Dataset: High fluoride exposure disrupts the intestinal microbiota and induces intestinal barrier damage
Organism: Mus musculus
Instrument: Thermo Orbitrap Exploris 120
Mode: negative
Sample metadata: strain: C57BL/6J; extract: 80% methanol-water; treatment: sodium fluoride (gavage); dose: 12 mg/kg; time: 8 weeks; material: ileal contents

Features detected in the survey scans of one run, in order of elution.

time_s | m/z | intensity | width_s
388 | 351.202 | 2.8e6 | 2
388 | 417.121 | 6.3e5 | 3
388 | 353.173 | 1.2e6 | 2
388 | 317.197 | 1.0e6 | 2
388 | 497.275 | 3.8e5 | 3
388 | 619.278 | 1.2e6 | 3
388 | 537.319 | 9.6e5 | 2
388 | 451.272 | 5.3e5 | 4
389 | 589.431 | 4.3e5 | 1
389 | 608.374 | 1.5e6 | 2
389 | 339.214 | 1.4e6 | 3
389 | 847.665 | 9.4e5 | 3
389 | 623.415 | 6.4e5 | 2
389 | 217.853 | 4.4e5 | 28
390 | 543.462 | 1.2e6 | 2
390 | 307.204 | 6.9e5 | 3
390 | 502.225 | 5.3e5 | 3
390 | 412.155 | 3.9e5 | 3
390 | 402.300 | 2.0e6 | 3
390 | 338.269 | 1.2e6 | 3
390 | 557.478 | 7.3e5 | 2
391 | 474.300 | 2.3e6 | 2
391 | 473.326 | 1.0e6 | 2
391 | 574.226 | 8.0e5 | 2
391 | 456.347 | 4.4e5 | 5
391 | 385.168 | 2.3e6 | 3
391 | 353.230 | 7.7e5 | 3
391 | 455.230 | 3.8e5 | 2
392 | 117.928 | 3.2e6 | 15
392 | 467.333 | 3.9e5 | 7
392 | 102.938 | 6.4e5 | 5
392 | 662.471 | 4.9e5 | 9
393 | 903.671 | 4.2e5 | 2
393 | 378.300 | 2.9e6 | 2
393 | 466.329 | 1.8e6 | 9
393 | 440.316 | 1.7e6 | 2
393 | 467.282 | 1.4e6 | 4
393 | 100.929 | 9.1e5 | 3
393 | 327.126 | 8.1e5 | 2
393 | 475.163 | 5.3e5 | 4
393 | 806.598 | 5.1e5 | 7
393 | 395.220 | 3.8e5 | 2
393 | 425.163 | 1.5e6 | 2
393 | 488.073 | 1.3e6 | 3
393 | 494.323 | 1.2e6 | 5
393 | 478.226 | 1.2e6 | 2
393 | 661.467 | 1.1e6 | 9
393 | 540.241 | 8.6e5 | 2
393 | 738.395 | 6.3e5 | 2
393 | 414.277 | 5.0e5 | 2
393 | 476.293 | 4.0e5 | 2
393 | 446.131 | 1.4e6 | 3
393 | 100.929 | 8.3e5 | 8
393 | 492.067 | 4.1e5 | 3
394 | 412.306 | 5.8e5 | 2
394 | 100.929 | 6.9e5 | 6
395 | 603.353 | 4.8e5 | 3
395 | 153.868 | 1.1e6 | 10
395 | 155.865 | 7.6e5 | 10
395 | 321.219 | 7.2e5 | 19
396 | 197.808 | 2.6e6 | 11
396 | 199.805 | 1.4e6 | 10
396 | 195.810 | 2.1e6 | 10
397 | 550.225 | 1.2e6 | 2
397 | 463.309 | 5.4e5 | 6
397 | 297.243 | 4.4e5 | 4
398 | 447.347 | 4.1e5 | 2
398 | 339.232 | 2.8e6 | 3
398 | 579.389 | 9.0e5 | 3
399 | 234.819 | 8.2e5 | 8
399 | 960.606 | 3.7e5 | 18
399 | 416.316 | 2.9e6 | 4
400 | 100.929 | 1.1e6 | 3
401 | 526.226 | 2.8e6 | 3
401 | 462.277 | 8.9e5 | 3
401 | 452.292 | 6.8e5 | 3
401 | 878.646 | 4.5e5 | 16
401 | 353.141 | 1.4e6 | 3
401 | 467.282 | 1.4e6 | 3
401 | 102.938 | 1.1e6 | 2
401 | 690.393 | 1.0e6 | 3
401 | 451.162 | 6.1e5 | 5
401 | 688.564 | 4.0e5 | 4
401 | 690.578 | 3.7e5 | 3
401 | 132.900 | 2.0e6 | 34
401 | 422.131 | 1.9e6 | 3
401 | 516.241 | 1.3e6 | 3
401 | 165.019 | 8.5e5 | 3
401 | 616.205 | 7.9e5 | 4
401 | 716.595 | 7.4e5 | 3
401 | 363.266 | 7.3e5 | 3
401 | 132.868 | 6.9e5 | 36
401 | 230.053 | 4.5e5 | 3
401 | 395.277 | 4.5e5 | 5
401 | 187.047 | 4.3e5 | 4
401 | 454.289 | 4.2e5 | 3
401 | 401.163 | 3.0e6 | 2
401 | 303.232 | 2.4e6 | 4
401 | 100.929 | 1.2e6 | 4
401 | 100.906 | 5.3e5 | 3
401 | 100.959 | 5.2e5 | 2
401 | 760.556 | 4.9e5 | 6
401 | 618.522 | 3.7e5 | 4
402 | 194.905 | 6.4e5 | 2
402 | 709.397 | 5.0e5 | 4
402 | 468.285 | 4.9e5 | 3
402 | 464.074 | 1.4e6 | 4
402 | 466.070 | 1.3e6 | 3
402 | 618.202 | 6.7e5 | 4
402 | 427.378 | 4.7e5 | 4
403 | 429.194 | 7.8e5 | 2
403 | 392.316 | 3.0e6 | 2
403 | 492.241 | 1.2e6 | 3
403 | 100.929 | 1.1e6 | 6
403 | 428.293 | 8.4e5 | 2
403 | 100.907 | 4.3e5 | 4
404 | 244.848 | 5.4e5 | 6
404 | 591.266 | 6.2e5 | 12
406 | 429.173 | 1.1e6 | 3
406 | 851.500 | 8.1e5 | 4
406 | 102.938 | 6.9e5 | 2
406 | 407.264 | 5.2e5 | 2
406 | 878.492 | 5.1e5 | 3
406 | 850.497 | 1.5e6 | 4
407 | 555.338 | 4.5e5 | 6
407 | 169.834 | 4.2e5 | 4
407 | 444.105 | 3.8e5 | 5
408 | 341.142 | 3.0e6 | 3
408 | 768.538 | 2.5e6 | 6
408 | 554.336 | 1.1e6 | 6
408 | 772.538 | 4.1e5 | 7
408 | 398.131 | 2.3e6 | 3
408 | 616.205 | 1.3e6 | 4
408 | 590.492 | 9.9e5 | 4
408 | 717.599 | 7.0e5 | 4
408 | 633.436 | 6.7e5 | 7
408 | 672.450 | 5.5e5 | 5
408 | 86.508 | 4.9e5 | 3
408 | 847.558 | 4.7e5 | 6
408 | 444.067 | 4.3e5 | 3
408 | 846.665 | 1.1e6 | 8
408 | 442.071 | 9.4e5 | 3
408 | 113.926 | 9.1e5 | 7
408 | 602.482 | 8.2e5 | 3
408 | 732.561 | 6.8e5 | 3
408 | 385.167 | 6.7e5 | 3
408 | 384.220 | 6.1e5 | 5
408 | 453.230 | 6.0e5 | 5
408 | 559.472 | 5.8e5 | 3
408 | 466.166 | 5.0e5 | 3
408 | 463.288 | 4.5e5 | 5
408 | 603.449 | 4.4e5 | 4
408 | 588.431 | 4.2e5 | 3
408 | 181.071 | 4.2e5 | 3
408 | 136.898 | 3.8e5 | 4
408 | 683.361 | 3.3e6 | 3
408 | 353.305 | 3.2e6 | 3
408 | 118.927 | 2.7e6 | 5
408 | 555.272 | 2.5e6 | 6
408 | 439.378 | 2.2e6 | 3
408 | 700.607 | 2.1e6 | 3
408 | 399.347 | 1.9e6 | 4
408 | 616.461 | 1.6e6 | 3
408 | 574.450 | 1.4e6 | 3
408 | 397.368 | 1.4e6 | 3
408 | 230.053 | 1.2e6 | 3
408 | 728.639 | 1.2e6 | 3
408 | 483.277 | 1.2e6 | 6
408 | 279.232 | 1.2e6 | 3
408 | 194.905 | 1.1e6 | 3
408 | 600.522 | 1.1e6 | 3
408 | 187.047 | 9.8e5 | 4
408 | 642.395 | 9.1e5 | 2
408 | 84.938 | 8.6e5 | 9
408 | 513.288 | 8.4e5 | 31
408 | 497.293 | 8.3e5 | 5
408 | 698.593 | 7.9e5 | 3
408 | 557.297 | 6.8e5 | 6
408 | 493.298 | 6.7e5 | 5
408 | 688.563 | 6.6e5 | 5
408 | 672.576 | 5.4e5 | 3
408 | 630.476 | 5.1e5 | 3
408 | 687.555 | 5.1e5 | 5
408 | 187.941 | 4.6e5 | 4
408 | 490.356 | 4.6e5 | 4
408 | 311.201 | 4.5e5 | 3
408 | 232.931 | 4.5e5 | 4
408 | 481.297 | 4.4e5 | 6
409 | 865.501 | 2.7e6 | 7
409 | 128.928 | 2.2e6 | 9
409 | 726.624 | 2.1e6 | 3
409 | 628.551 | 1.9e6 | 3
409 | 165.019 | 1.9e6 | 5
409 | 339.199 | 1.5e6 | 10
409 | 588.466 | 1.3e6 | 3
409 | 467.282 | 1.3e6 | 6
409 | 716.595 | 1.2e6 | 5
409 | 846.554 | 9.6e5 | 5
409 | 690.580 | 9.1e5 | 5
409 | 458.293 | 9.0e5 | 2
409 | 487.287 | 8.1e5 | 3
409 | 609.276 | 7.8e5 | 3
409 | 684.613 | 7.0e5 | 2
409 | 817.501 | 5.4e5 | 5
409 | 297.152 | 5.3e5 | 6
409 | 636.429 | 5.2e5 | 8
409 | 459.277 | 5.1e5 | 3
409 | 293.177 | 4.9e5 | 4
409 | 411.383 | 4.9e5 | 5
409 | 659.397 | 4.5e5 | 5
409 | 408.160 | 4.3e5 | 2
409 | 474.285 | 4.2e5 | 7
409 | 229.937 | 4.2e5 | 1
409 | 620.521 | 4.2e5 | 6
409 | 495.255 | 4.1e5 | 3
409 | 740.521 | 3.9e5 | 5
409 | 525.324 | 3.9e5 | 7
409 | 144.041 | 3.9e5 | 4
409 | 714.622 | 3.7e5 | 2
409 | 888.676 | 2.8e6 | 6
409 | 736.518 | 2.5e6 | 8
409 | 381.194 | 2.5e6 | 4
409 | 608.525 | 1.8e6 | 5
409 | 408.220 | 1.3e6 | 5
409 | 440.073 | 1.1e6 | 3
409 | 714.506 | 1.1e6 | 6
409 | 602.446 | 9.7e5 | 4
409 | 566.478 | 9.1e5 | 6
409 | 622.504 | 8.0e5 | 6
409 | 646.426 | 7.5e5 | 3
409 | 479.319 | 6.7e5 | 5
409 | 405.313 | 5.2e5 | 6
409 | 335.189 | 4.7e5 | 3
409 | 479.278 | 4.6e5 | 3
409 | 874.698 | 4.0e5 | 9
409 | 733.566 | 3.9e5 | 4
409 | 665.521 | 1.2e6 | 8
409 | 834.629 | 1.1e6 | 5
409 | 402.163 | 9.5e5 | 4
409 | 700.481 | 7.8e5 | 6
409 | 431.316 | 6.4e5 | 3
409 | 215.032 | 5.4e5 | 7
409 | 906.849 | 4.2e5 | 4
409 | 650.457 | 4.0e5 | 3
409 | 130.929 | 3.8e5 | 4
410 | 102.938 | 1.3e6 | 2
410 | 680.455 | 9.2e5 | 7
410 | 916.668 | 6.5e5 | 3
410 | 666.403 | 5.3e5 | 6
410 | 446.102 | 4.5e5 | 4
410 | 920.700 | 4.4e5 | 4
410 | 531.314 | 4.3e5 | 5
410 | 802.658 | 4.3e5 | 5
410 | 427.378 | 4.1e5 | 3
410 | 452.316 | 1.4e6 | 3
410 | 618.522 | 1.2e6 | 6
410 | 718.609 | 6.9e5 | 6
410 | 694.434 | 5.5e5 | 5
410 | 488.291 | 4.0e5 | 5
410 | 99.926 | 1.6e6 | 7
410 | 100.907 | 7.2e5 | 3
410 | 133.923 | 5.6e5 | 10
410 | 798.554 | 5.6e5 | 5
410 | 552.241 | 4.9e5 | 2
410 | 623.507 | 3.7e5 | 5
410 | 701.484 | 4.2e5 | 5
411 | 100.940 | 4.9e5 | 6
411 | 475.342 | 4.5e5 | 3
411 | 83.931 | 4.2e5 | 8
411 | 386.192 | 4.1e5 | 5
411 | 473.282 | 9.7e5 | 6
411 | 470.197 | 3.8e5 | 3
411 | 469.261 | 2.3e6 | 6
411 | 365.245 | 1.7e6 | 2
411 | 598.496 | 1.4e6 | 6
411 | 427.199 | 1.3e6 | 2
411 | 724.457 | 1.3e6 | 2
411 | 612.475 | 8.4e5 | 5
411 | 493.462 | 5.4e5 | 5
411 | 539.303 | 4.1e5 | 6
412 | 100.937 | 2.0e6 | 8
412 | 100.939 | 9.8e5 | 7
412 | 116.933 | 6.0e5 | 5
412 | 652.445 | 4.6e5 | 8
412 | 116.937 | 3.7e5 | 4
412 | 132.868 | 9.9e5 | 27
412 | 469.329 | 3.7e5 | 2
412 | 412.288 | 1.8e6 | 2
412 | 512.213 | 1.3e6 | 2
412 | 529.119 | 1.0e6 | 3
412 | 354.300 | 5.8e5 | 2
412 | 341.141 | 1.5e6 | 3
412 | 600.500 | 9.1e5 | 12
412 | 144.916 | 8.7e5 | 6
412 | 100.960 | 5.8e5 | 6
412 | 576.481 | 4.4e5 | 4
413 | 599.499 | 2.6e6 | 14
413 | 549.363 | 7.6e5 | 3
413 | 94.809 | 5.2e5 | 2
413 | 138.890 | 3.8e5 | 35
413 | 593.405 | 3.7e5 | 3
414 | 416.150 | 3.7e5 | 2
414 | 199.805 | 1.1e6 | 5
414 | 396.223 | 7.2e5 | 3
414 | 409.243 | 4.2e5 | 3
414 | 195.810 | 1.4e6 | 7
414 | 423.259 | 3.9e5 | 3
414 | 100.907 | 3.8e5 | 4
415 | 433.153 | 2.9e6 | 3
415 | 373.198 | 5.7e5 | 3
415 | 703.572 | 4.1e5 | 2
415 | 153.868 | 6.1e5 | 6
415 | 433.263 | 4.3e5 | 8
415 | 689.557 | 4.3e5 | 3
415 | 299.258 | 4.3e5 | 3
415 | 429.173 | 5.5e5 | 4
416 | 100.929 | 8.7e5 | 3
416 | 201.859 | 6.0e5 | 18
417 | 234.819 | 8.3e5 | 6
417 | 200.858 | 2.1e6 | 22
417 | 155.865 | 4.5e5 | 6
417 | 117.928 | 2.3e6 | 2
418 | 682.433 | 7.7e5 | 13
419 | 102.938 | 7.8e5 | 3
419 | 892.832 | 6.9e5 | 6
420 | 100.929 | 1.1e6 | 7
420 | 567.461 | 6.0e5 | 3
420 | 117.928 | 2.9e6 | 4
420 | 606.485 | 1.9e6 | 8
420 | 423.308 | 7.3e5 | 9
420 | 672.405 | 1.5e6 | 18
420 | 391.297 | 7.0e5 | 5
421 | 456.248 | 1.3e6 | 6
421 | 403.178 | 3.7e5 | 3
421 | 617.518 | 1.0e6 | 10
421 | 674.403 | 6.1e5 | 16
421 | 608.484 | 6.0e5 | 8
421 | 310.841 | 3.7e5 | 22
421 | 673.408 | 7.7e5 | 17
421 | 607.489 | 7.2e5 | 8
421 | 380.315 | 5.9e5 | 3
421 | 688.445 | 1.4e6 | 9
421 | 549.363 | 8.2e5 | 3
422 | 706.411 | 8.4e5 | 10
422 | 402.300 | 5.9e5 | 3
422 | 395.352 | 4.6e5 | 12
422 | 716.441 | 8.6e5 | 8
422 | 102.938 | 6.2e5 | 3
423 | 616.515 | 2.5e6 | 10
423 | 708.410 | 4.3e5 | 8
424 | 633.504 | 4.4e5 | 11
424 | 407.246 | 1.1e6 | 5
424 | 144.917 | 5.0e5 | 6
425 | 479.247 | 4.7e5 | 6
425 | 117.928 | 2.1e6 | 4
425 | 624.519 | 8.5e5 | 9
425 | 696.450 | 4.7e5 | 9
426 | 379.321 | 2.2e6 | 6
426 | 100.930 | 6.5e5 | 2
426 | 100.929 | 6.7e5 | 4
426 | 368.316 | 3.9e5 | 3
428 | 312.835 | 3.3e6 | 28
428 | 482.264 | 1.3e6 | 8
428 | 417.313 | 3.9e5 | 9
430 | 449.324 | 7.5e5 | 9
430 | 428.316 | 1.1e6 | 3
430 | 528.241 | 4.5e5 | 3
431 | 377.272 | 4.5e5 | 5
431 | 405.173 | 1.5e6 | 3
432 | 483.278 | 2.3e6 | 13
432 | 399.183 | 1.3e6 | 3
432 | 467.282 | 4.7e5 | 11
433 | 117.928 | 2.2e6 | 4
434 | 429.194 | 4.1e5 | 4
434 | 184.916 | 3.7e5 | 12
434 | 256.846 | 4.1e5 | 12
435 | 284.840 | 5.2e5 | 14
435 | 425.235 | 8.3e5 | 7
435 | 102.938 | 5.1e5 | 3
436 | 195.997 | 4.6e5 | 16
436 | 100.929 | 7.7e5 | 11
436 | 494.257 | 4.6e5 | 3
436 | 451.340 | 5.8e5 | 12
436 | 453.267 | 1.0e6 | 5
436 | 409.225 | 5.4e5 | 4
437 | 495.313 | 5.2e5 | 9
437 | 600.503 | 1.1e6 | 4
437 | 394.332 | 7.9e5 | 4
437 | 636.419 | 6.2e5 | 3
437 | 248.960 | 6.2e5 | 3
437 | 892.665 | 5.7e5 | 3
437 | 602.445 | 3.9e5 | 5
437 | 316.947 | 3.7e5 | 4
437 | 443.246 | 1.8e6 | 3
437 | 102.938 | 9.4e5 | 2
437 | 230.053 | 7.8e5 | 3
437 | 187.047 | 7.2e5 | 3
437 | 596.481 | 6.9e5 | 3
437 | 726.623 | 5.2e5 | 4
437 | 598.498 | 4.8e5 | 3
